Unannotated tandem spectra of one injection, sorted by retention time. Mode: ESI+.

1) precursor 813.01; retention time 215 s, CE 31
<pre>
    773.75; I=17
    777.39; I=27
    780.52; I=17
    782.97; I=18
    786.59; I=36
    790.28; I=74
    795.26; I=28
    796.98; I=38
    797.98; I=15
    799.04; I=60
    800.29; I=50
    801.01; I=17
    802.54; I=100
    803.25; I=19
</pre>

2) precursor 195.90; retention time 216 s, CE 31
<pre>
    89.14; I=1
    133.26; I=1
    137.08; I=1
    149.07; I=2
    150.26; I=1
    151.06; I=3
    154.18; I=1
    163.30; I=10
    163.94; I=100
    167.08; I=1
    177.10; I=6
    178.08; I=5
    179.01; I=1
    181.80; I=2
</pre>

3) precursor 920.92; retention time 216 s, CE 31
<pre>
    500.27; I=20
    727.92; I=3
    785.66; I=33
    817.45; I=4
    823.37; I=69
    847.13; I=7
    852.75; I=53
    853.40; I=100
    854.80; I=4
    881.86; I=6
    891.04; I=33
    898.49; I=4
    904.60; I=6
    909.76; I=4
</pre>

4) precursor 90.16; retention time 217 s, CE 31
<pre>
    57.05; I=2
    58.01; I=2
    60.17; I=5
    61.37; I=26
    62.05; I=45
    72.02; I=100
    73.18; I=5
</pre>

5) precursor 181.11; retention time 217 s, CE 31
<pre>
    132.18; I=4
    133.16; I=62
    134.14; I=100
    135.12; I=21
    149.07; I=28
    161.00; I=2
    161.97; I=4
    163.04; I=6
    164.18; I=1
</pre>

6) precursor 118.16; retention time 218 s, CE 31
<pre>
    72.09; I=100
</pre>

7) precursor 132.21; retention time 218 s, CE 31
<pre>
    86.14; I=100
</pre>

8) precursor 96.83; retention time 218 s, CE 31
<pre>
    55.13; I=88
    56.14; I=3
    57.04; I=3
    67.22; I=3
    69.14; I=100
    79.15; I=98
    97.14; I=5
</pre>

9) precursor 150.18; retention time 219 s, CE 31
<pre>
    104.17; I=5
    107.11; I=73
    108.15; I=5
    109.26; I=2
    120.50; I=2
    121.15; I=15
    122.14; I=23
    123.11; I=79
    130.17; I=11
    131.07; I=71
    132.11; I=100
    133.13; I=35
    148.33; I=2
    150.15; I=14
</pre>

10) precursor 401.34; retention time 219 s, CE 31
<pre>
    229.63; I=1
    251.80; I=3
    273.56; I=2
    295.53; I=3
    339.43; I=1
    384.23; I=75
    392.69; I=100
</pre>

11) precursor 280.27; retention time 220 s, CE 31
<pre>
    204.94; I=1
    207.21; I=6
    219.21; I=5
    234.29; I=100
    235.25; I=15
    236.25; I=8
    237.24; I=1
    263.19; I=2
</pre>

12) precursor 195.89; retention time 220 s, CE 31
<pre>
    89.00; I=1
    133.17; I=2
    134.15; I=2
    135.22; I=2
    137.13; I=1
    149.10; I=2
    151.05; I=3
    154.13; I=2
    163.35; I=15
    163.98; I=100
    167.15; I=2
    177.07; I=8
    178.07; I=8
    179.01; I=2
</pre>

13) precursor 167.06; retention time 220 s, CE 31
<pre>
    107.09; I=3
    109.17; I=2
    120.10; I=35
    121.16; I=13
    123.08; I=5
    125.11; I=2
    131.07; I=1
    134.92; I=100
    138.07; I=8
    139.17; I=6
    148.06; I=3
    149.09; I=32
    150.15; I=31
    152.90; I=4
</pre>

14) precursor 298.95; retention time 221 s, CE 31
<pre>
    149.21; I=4
    150.10; I=100
    212.04; I=2
</pre>

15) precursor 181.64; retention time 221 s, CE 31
<pre>
    133.16; I=51
    134.12; I=100
    135.11; I=38
    136.09; I=4
    140.19; I=2
    148.97; I=12
    150.16; I=2
    154.06; I=1
    160.96; I=2
    162.02; I=3
    163.07; I=4
    164.10; I=2
</pre>

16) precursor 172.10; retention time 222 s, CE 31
<pre>
    88.09; I=25
    89.14; I=75
    125.17; I=17
    126.16; I=15
    129.29; I=16
    130.08; I=86
    135.23; I=17
    139.14; I=22
    140.04; I=18
    143.13; I=24
    144.18; I=16
    153.04; I=100
    154.08; I=48
    155.09; I=60
</pre>

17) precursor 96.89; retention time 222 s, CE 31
<pre>
    55.16; I=67
    69.18; I=58
    79.11; I=100
    97.23; I=8
</pre>

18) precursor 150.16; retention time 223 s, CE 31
<pre>
    105.19; I=1
    107.14; I=4
    109.35; I=1
    121.07; I=2
    122.17; I=21
    123.13; I=12
    130.30; I=18
    131.10; I=94
    132.08; I=100
    133.12; I=11
    148.20; I=5
    150.13; I=18
</pre>

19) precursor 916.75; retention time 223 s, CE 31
<pre>
    579.14; I=22
    689.39; I=24
    690.32; I=24
    698.62; I=15
    707.19; I=54
    708.33; I=15
    743.80; I=54
    800.18; I=100
    801.19; I=18
    835.18; I=32
    842.94; I=28
    848.61; I=55
    849.49; I=51
    885.26; I=15
</pre>

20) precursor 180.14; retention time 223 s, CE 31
<pre>
    119.16; I=2
    121.16; I=2
    132.16; I=3
    133.10; I=14
    134.12; I=13
    135.12; I=3
    149.21; I=1
    151.27; I=1
    152.20; I=1
    161.12; I=13
    163.04; I=100
</pre>

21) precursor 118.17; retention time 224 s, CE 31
<pre>
    72.08; I=100
    100.07; I=1
</pre>

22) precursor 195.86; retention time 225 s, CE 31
<pre>
    133.11; I=1
    134.15; I=1
    135.10; I=1
    148.99; I=2
    150.09; I=3
    151.07; I=3
    154.08; I=2
    163.91; I=100
    167.12; I=5
    168.10; I=2
    177.11; I=8
    178.12; I=6
    179.10; I=3
    181.65; I=2
</pre>

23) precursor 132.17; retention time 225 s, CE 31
<pre>
    86.23; I=100
</pre>

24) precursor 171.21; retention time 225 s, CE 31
<pre>
    72.10; I=11
    89.07; I=100
    90.16; I=1
    152.07; I=4
    153.09; I=3
</pre>

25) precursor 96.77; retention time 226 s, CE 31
<pre>
    55.11; I=40
    67.12; I=3
    68.01; I=3
    69.12; I=72
    79.06; I=100
    97.14; I=14
</pre>

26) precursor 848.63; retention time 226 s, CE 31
<pre>
    562.18; I=29
    579.15; I=51
    633.07; I=71
    641.97; I=63
    642.82; I=28
    689.24; I=42
    690.23; I=66
    698.47; I=78
    699.15; I=54
    707.22; I=100
    708.21; I=23
    748.23; I=36
    767.42; I=56
    837.05; I=53
</pre>

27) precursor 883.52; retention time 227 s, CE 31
<pre>
    531.75; I=9
    627.34; I=13
    631.10; I=16
    633.51; I=50
    677.72; I=100
    725.37; I=10
    732.62; I=96
    789.11; I=30
    826.55; I=13
    831.89; I=10
    832.74; I=30
    834.06; I=92
    835.03; I=9
    862.11; I=9
</pre>

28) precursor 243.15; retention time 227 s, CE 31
<pre>
    172.10; I=100
    173.09; I=11
    190.25; I=1
    198.06; I=68
    199.15; I=11
    200.07; I=68
    201.15; I=8
    216.10; I=14
    217.19; I=2
    225.27; I=4
    226.05; I=25
    227.08; I=3
    243.07; I=13
</pre>

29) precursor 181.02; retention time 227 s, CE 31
<pre>
    132.33; I=5
    133.14; I=67
    134.13; I=100
    135.09; I=21
    148.97; I=26
    152.10; I=1
    153.13; I=1
    160.96; I=2
    162.05; I=5
    163.07; I=6
</pre>

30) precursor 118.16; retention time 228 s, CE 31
<pre>
    72.11; I=100
</pre>

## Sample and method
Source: Rattus norvegicus
Instrument: Thermo Q Exactive Orbitrap
Study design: Study of cerebral metabolite pools in rat brain after acute cocaine injection and after withdrawal following repeated cocaine, compared with controls.
Material: brain tissue
Method: positive mode, reversed phase C18-PFP
This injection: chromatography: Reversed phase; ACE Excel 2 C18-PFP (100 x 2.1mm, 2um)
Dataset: Cocaine administration and withdrawal
Accession: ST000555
